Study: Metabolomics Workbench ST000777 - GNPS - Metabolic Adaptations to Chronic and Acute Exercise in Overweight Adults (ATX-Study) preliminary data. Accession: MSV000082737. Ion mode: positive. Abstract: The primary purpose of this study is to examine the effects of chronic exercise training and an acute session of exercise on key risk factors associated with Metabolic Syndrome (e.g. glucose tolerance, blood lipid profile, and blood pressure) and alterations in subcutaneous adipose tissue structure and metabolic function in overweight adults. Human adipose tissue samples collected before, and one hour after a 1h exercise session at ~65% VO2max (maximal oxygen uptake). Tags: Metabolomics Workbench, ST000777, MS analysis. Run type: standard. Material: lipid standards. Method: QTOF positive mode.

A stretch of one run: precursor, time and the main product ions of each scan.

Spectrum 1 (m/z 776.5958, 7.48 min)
776.591(929) 768.611(285) 716.464(999) 715.463(104) 579.537(66) 446.206(120) 445.204(93)

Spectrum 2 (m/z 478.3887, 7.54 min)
478.391(999) 88.113(691)

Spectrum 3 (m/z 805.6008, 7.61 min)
805.595(824) 745.468(150) 743.458(61) 415.283(48) 415.274(71) 414.272(123) 413.265(119) 143.154(999) 143.118(178)

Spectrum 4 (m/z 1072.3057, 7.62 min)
1072.309(999) 1037.270(114) 815.219(9) 577.125(18) 519.143(25) 503.107(57) 445.120(139) 429.088(152) 415.041(11) 371.102(182) 355.072(194) 341.018(53) 297.083(9) 281.052(54) 267.000(21) 223.066(10) 221.085(13) 207.032(6)

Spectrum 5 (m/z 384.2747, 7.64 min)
384.270(999) 255.132(62) 255.115(124) 227.121(117) 57.069(44)

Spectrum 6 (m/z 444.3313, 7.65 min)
444.336(999) 427.309(599) 315.194(126) 315.177(440) 165.095(30)

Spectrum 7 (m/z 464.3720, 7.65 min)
343.016(999) 74.103(232)

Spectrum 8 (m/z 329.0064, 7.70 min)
329.005(986) 312.172(42) 284.186(81) 269.002(39) 252.996(542) 251.007(38) 250.994(76) 176.992(302) 174.991(340) 102.129(36) 98.985(999) 80.975(81)

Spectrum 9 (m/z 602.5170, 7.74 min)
537.257(86) 525.241(223) 441.379(194) 440.387(117) 417.279(38) 417.253(199) 416.263(76) 411.328(75) 385.321(254) 384.329(181) 384.306(73) 383.325(408) 357.289(105) 212.122(283) 133.083(75) 88.113(999) 88.082(35) 88.075(61)

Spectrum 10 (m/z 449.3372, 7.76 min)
449.340(999) 59.062(346)

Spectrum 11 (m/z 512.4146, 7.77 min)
495.391(236) 327.203(862) 283.170(534) 89.061(999)

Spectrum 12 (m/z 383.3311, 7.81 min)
383.333(999) 341.174(14) 339.011(56) 322.995(50) 271.148(50) 256.965(73) 129.069(9) 100.116(15) 88.114(24)

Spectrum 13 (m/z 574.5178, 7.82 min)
574.514(999) 413.270(36) 100.115(20) 59.064(50)

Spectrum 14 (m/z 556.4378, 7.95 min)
539.414(389) 371.228(999) 371.205(92) 133.085(110) 89.061(45)

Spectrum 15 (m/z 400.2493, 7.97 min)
400.252(562) 383.278(999) 355.193(130) 339.971(407) 279.926(58) 271.171(121) 271.153(783) 231.169(53) 165.091(250) 121.063(76) 88.115(414) 74.095(74)

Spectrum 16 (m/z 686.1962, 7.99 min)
489.058(196) 431.079(999) 429.102(245) 429.075(153) 357.081(56) 357.065(280) 356.067(223) 343.014(740) 342.018(602) 283.047(249) 223.077(332) 221.085(451) 209.030(43)

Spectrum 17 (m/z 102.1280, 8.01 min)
102.129(999) 60.084(242) 60.047(309) 58.068(19)

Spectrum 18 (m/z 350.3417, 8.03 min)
350.345(999) 333.008(47) 308.160(13) 290.078(18) 273.165(24) 267.131(17) 254.996(40) 246.099(22) 224.202(21) 182.161(14) 176.987(9) 151.069(13) 149.016(13) 112.076(8) 98.984(46) 88.116(47) 83.087(13) 69.072(19)

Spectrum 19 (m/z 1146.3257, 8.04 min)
1146.333(999) 1111.320(7) 1111.294(77) 651.136(11) 577.113(8) 519.134(16) 503.104(41) 445.123(100) 429.089(122) 371.103(149) 355.066(149) 341.016(36) 324.984(6) 281.052(45) 267.000(11) 223.064(10) 221.083(19)

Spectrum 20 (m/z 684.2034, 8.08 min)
684.202(999) 489.066(8) 474.998(10) 429.087(254) 400.983(27) 355.069(102) 341.018(194) 324.982(8) 295.103(15) 281.052(35) 266.997(22) 221.083(39) 207.030(31) 147.066(14)

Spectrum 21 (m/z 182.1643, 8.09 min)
182.166(999) 84.077(120) 58.066(50)

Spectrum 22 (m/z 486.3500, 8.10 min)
486.349(999) 271.152(94) 88.110(278)

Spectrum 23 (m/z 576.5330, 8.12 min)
576.536(999) 559.399(99) 559.380(135) 559.353(24) 516.238(23) 515.366(23) 515.343(23) 447.259(90) 277.215(60) 233.186(26) 221.148(15) 186.159(19) 177.113(38) 167.105(18) 133.083(35) 121.064(36) 102.125(21) 89.061(33)

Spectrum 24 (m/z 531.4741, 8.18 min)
531.474(126) 475.420(999) 453.192(35) 419.345(799) 167.068(247) 163.106(70) 149.073(60) 149.058(280) 107.055(85) 88.112(61)

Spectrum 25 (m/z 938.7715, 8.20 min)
938.781(525) 878.538(148) 878.434(74) 878.398(37) 597.492(122) 548.514(292) 548.485(183) 475.416(211) 419.364(313) 419.344(51) 391.284(999) 279.156(62) 149.026(76)

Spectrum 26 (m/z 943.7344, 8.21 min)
943.743(834) 883.455(49) 743.465(30) 737.426(45) 553.461(309) 413.266(999)

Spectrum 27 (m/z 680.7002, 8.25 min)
663.452(999) 607.390(279) 551.326(178) 495.267(188) 439.201(48)

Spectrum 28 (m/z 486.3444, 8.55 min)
486.351(999) 469.284(19) 426.039(73) 425.953(55) 366.015(102) 357.150(17) 322.009(32) 271.161(44) 261.977(29) 260.018(72) 260.008(43) 223.097(53) 165.092(23) 102.126(36) 88.114(163) 87.043(8)

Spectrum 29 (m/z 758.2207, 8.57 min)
758.221(999) 755.802(7) 503.106(113) 429.089(74) 415.036(47) 369.121(6) 355.071(48) 341.018(67) 326.969(15) 324.982(5) 295.108(8) 281.051(151) 266.999(10) 221.084(28) 207.034(14) 147.065(17)

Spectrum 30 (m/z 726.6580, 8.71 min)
726.654(999) 685.448(145) 414.268(8) 336.134(38) 335.139(22) 335.117(15) 88.114(177)

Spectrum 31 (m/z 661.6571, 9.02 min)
661.651(166) 644.623(35) 626.612(999) 360.351(83) 346.337(68)

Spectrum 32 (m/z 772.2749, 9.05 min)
772.274(999) 755.262(12) 755.235(43) 443.138(30) 443.117(10) 415.047(7) 369.122(172) 355.067(22) 295.103(162) 281.054(89) 221.084(208) 207.030(71) 147.067(25)

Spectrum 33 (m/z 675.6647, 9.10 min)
675.667(128) 658.641(30) 640.630(999) 360.353(203)

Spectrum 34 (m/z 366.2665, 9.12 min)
366.268(87) 349.300(59) 331.950(33) 279.093(999) 201.046(127) 88.113(351)

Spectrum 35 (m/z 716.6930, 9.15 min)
716.692(999) 699.473(7) 609.266(17) 609.238(14) 580.533(10) 446.209(11) 445.194(12) 356.967(29) 88.110(10) 59.063(171)

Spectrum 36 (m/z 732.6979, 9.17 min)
732.695(999) 715.587(33) 715.519(33) 696.604(190) 547.338(72) 547.314(17) 459.278(16) 337.242(18) 133.084(63) 88.113(100)

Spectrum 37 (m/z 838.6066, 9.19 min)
838.609(602) 791.568(38) 778.589(999) 773.531(72) 761.512(68) 419.250(122)

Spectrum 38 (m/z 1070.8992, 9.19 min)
1070.901(696) 680.622(999) 413.267(953)

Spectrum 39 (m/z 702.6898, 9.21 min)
702.690(999) 642.626(380) 422.322(69) 343.274(42)

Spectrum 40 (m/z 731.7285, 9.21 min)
640.635(375) 640.614(999) 184.076(134) 74.099(934) 74.064(156)

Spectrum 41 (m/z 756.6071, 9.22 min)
756.609(999) 696.587(365) 397.297(22) 337.242(273)

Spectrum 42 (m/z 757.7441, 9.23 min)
757.743(999) 697.588(277) 696.597(18) 398.299(21) 338.245(96) 337.242(140) 100.113(229) 83.088(15) 55.058(9)

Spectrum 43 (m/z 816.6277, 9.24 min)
816.628(53) 756.607(999) 696.585(250) 337.242(114)

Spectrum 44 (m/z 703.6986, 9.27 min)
703.689(999) 343.255(55)

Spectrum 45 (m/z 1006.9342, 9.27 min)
1006.932(999) 680.611(296) 678.106(590) 677.626(197) 677.590(393) 88.116(319)

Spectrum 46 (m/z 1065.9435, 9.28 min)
1065.956(182) 675.661(285) 640.628(634) 408.311(53) 391.285(999) 360.348(43) 167.033(43) 149.022(119)

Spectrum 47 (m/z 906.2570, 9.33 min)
906.261(999) 889.233(9) 503.109(13) 429.090(149) 415.040(8) 400.981(6) 355.071(108) 341.018(57) 295.103(7) 281.050(38) 266.999(12) 221.083(32) 207.032(8) 147.065(6)

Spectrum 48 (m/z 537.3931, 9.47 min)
537.393(999) 520.138(48) 504.113(21) 504.093(26) 439.146(12) 416.029(29) 372.940(11) 341.012(10) 327.970(41) 326.956(17) 282.055(78) 282.038(16) 281.052(102) 266.024(12) 221.089(17) 147.152(14) 147.060(14) 88.111(12)

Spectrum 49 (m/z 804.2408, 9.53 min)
804.242(372) 612.895(414) 611.876(806) 610.871(94) 501.692(417) 500.684(999) 499.678(856) 445.121(165) 429.088(114) 414.272(332) 413.268(581) 371.102(277) 355.068(247) 341.017(78) 297.088(135) 281.052(174) 266.994(93) 223.066(107)

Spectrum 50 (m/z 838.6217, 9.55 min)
838.626(999) 821.604(43) 803.589(32) 802.431(24) 791.558(260) 773.539(359) 761.505(467) 761.459(20) 744.456(26) 721.478(23) 718.443(47) 549.295(22) 521.270(38) 521.246(15)

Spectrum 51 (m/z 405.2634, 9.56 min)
405.264(999) 387.102(12) 387.042(61) 346.200(34) 344.985(34) 344.916(103) 300.926(72) 284.953(21) 241.026(26) 240.928(29) 149.024(17)

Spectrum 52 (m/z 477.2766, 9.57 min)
477.282(999) 432.975(30) 417.062(30) 417.003(120) 398.985(102) 398.949(88) 356.943(55) 347.995(55) 347.978(27) 88.110(27)

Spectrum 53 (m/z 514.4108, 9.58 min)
514.411(999) 413.250(118) 240.955(54) 88.112(169)

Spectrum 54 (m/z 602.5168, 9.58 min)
602.509(999) 537.267(79) 525.213(137) 312.974(15) 212.125(44) 212.115(22) 88.113(434)

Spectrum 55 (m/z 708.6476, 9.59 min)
708.652(999) 691.447(87) 593.564(83) 593.541(114) 318.217(35) 277.212(11) 131.066(8) 89.060(10)

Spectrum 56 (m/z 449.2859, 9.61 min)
449.288(999) 388.969(39) 345.038(55) 344.967(18) 59.063(285)

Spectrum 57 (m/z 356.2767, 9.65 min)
356.277(629) 339.174(193) 283.193(151) 283.171(50) 260.943(254) 253.142(72) 242.925(210) 235.902(115) 227.129(999) 209.118(76) 165.091(144) 139.078(124) 133.084(186) 121.068(165) 89.089(57) 88.115(70) 73.030(134) 57.072(130)

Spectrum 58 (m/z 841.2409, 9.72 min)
841.244(999) 763.504(248) 429.082(248) 371.107(692) 355.070(593) 281.044(301)

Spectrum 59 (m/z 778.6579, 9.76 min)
778.659(930) 761.638(124) 760.650(49) 743.623(999) 731.589(32) 725.614(119) 713.578(45) 579.531(41) 489.323(35) 473.328(325) 461.294(81) 221.047(214) 193.016(45)

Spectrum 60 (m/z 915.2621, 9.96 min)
915.266(999) 519.137(22) 503.110(57) 445.119(174) 429.093(196) 371.101(398) 356.072(18) 355.072(458) 341.016(139) 297.085(52) 281.050(157) 266.997(63) 250.965(15) 223.064(31) 221.080(29) 207.032(28)

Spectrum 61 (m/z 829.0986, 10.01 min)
742.010(999) 577.845(83) 88.112(415)

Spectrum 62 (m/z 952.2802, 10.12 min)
952.276(999) 845.541(153) 445.129(111) 429.086(254) 371.095(438) 368.997(67) 355.069(561) 341.021(65) 281.049(147)

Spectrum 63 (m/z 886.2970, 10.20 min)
886.296(999) 614.895(22) 613.892(246) 612.887(25) 582.839(48) 581.836(508) 580.831(52)

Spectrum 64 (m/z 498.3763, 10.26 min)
498.376(950) 463.112(70) 413.269(383) 403.013(65) 385.009(42) 372.973(999) 344.942(250) 88.113(293)

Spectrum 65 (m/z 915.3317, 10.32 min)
915.334(999) 614.897(22) 613.894(85) 612.886(217) 611.880(346) 610.873(362) 609.864(36)

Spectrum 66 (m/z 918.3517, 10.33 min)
918.353(951) 614.896(100) 613.893(999) 612.886(104)

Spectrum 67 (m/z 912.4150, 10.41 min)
613.894(124) 612.884(283) 611.880(470) 610.873(734) 609.867(886) 608.860(999) 607.854(849) 606.852(72)

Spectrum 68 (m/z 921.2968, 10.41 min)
921.304(999) 632.856(7) 616.903(124) 615.898(155) 614.897(103) 613.892(33) 612.880(7) 611.880(7)

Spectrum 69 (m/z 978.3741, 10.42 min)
943.810(322) 920.315(404) 920.286(999) 88.113(157)

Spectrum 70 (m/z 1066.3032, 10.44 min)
924.315(206) 924.287(49) 923.390(49) 923.303(999) 923.265(107) 922.292(99) 921.300(74) 920.268(74) 908.346(49) 613.897(80) 371.110(63) 357.066(133) 355.066(31) 343.013(60)

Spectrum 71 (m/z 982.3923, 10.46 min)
982.395(999) 979.136(21) 964.745(31) 964.713(31) 924.315(563) 923.311(30) 922.333(211) 922.287(152) 922.251(25) 505.130(22) 430.070(20) 357.069(33) 355.069(56) 341.023(30) 282.051(28) 88.113(116)

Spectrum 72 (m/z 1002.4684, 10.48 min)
920.297(999) 920.262(74) 917.287(256) 917.245(229) 613.904(44) 103.133(54) 102.128(384) 101.118(72) 100.116(91)

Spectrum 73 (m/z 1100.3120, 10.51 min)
1100.310(999) 936.296(40) 519.119(50) 503.109(64) 445.117(159) 429.087(165) 372.105(19) 371.105(248) 369.129(13) 355.070(271) 341.024(89) 326.968(12) 297.086(45) 281.049(95) 266.993(54) 223.071(15) 223.062(13) 221.077(10)

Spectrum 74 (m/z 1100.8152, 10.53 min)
1100.814(999) 1047.728(44) 1040.699(38) 1040.625(42) 651.152(20) 503.116(34) 445.118(110) 430.090(42) 429.091(137) 372.104(62) 371.102(194) 356.073(37) 355.069(213) 342.014(21) 341.018(72) 281.049(73) 267.000(23) 223.064(18)
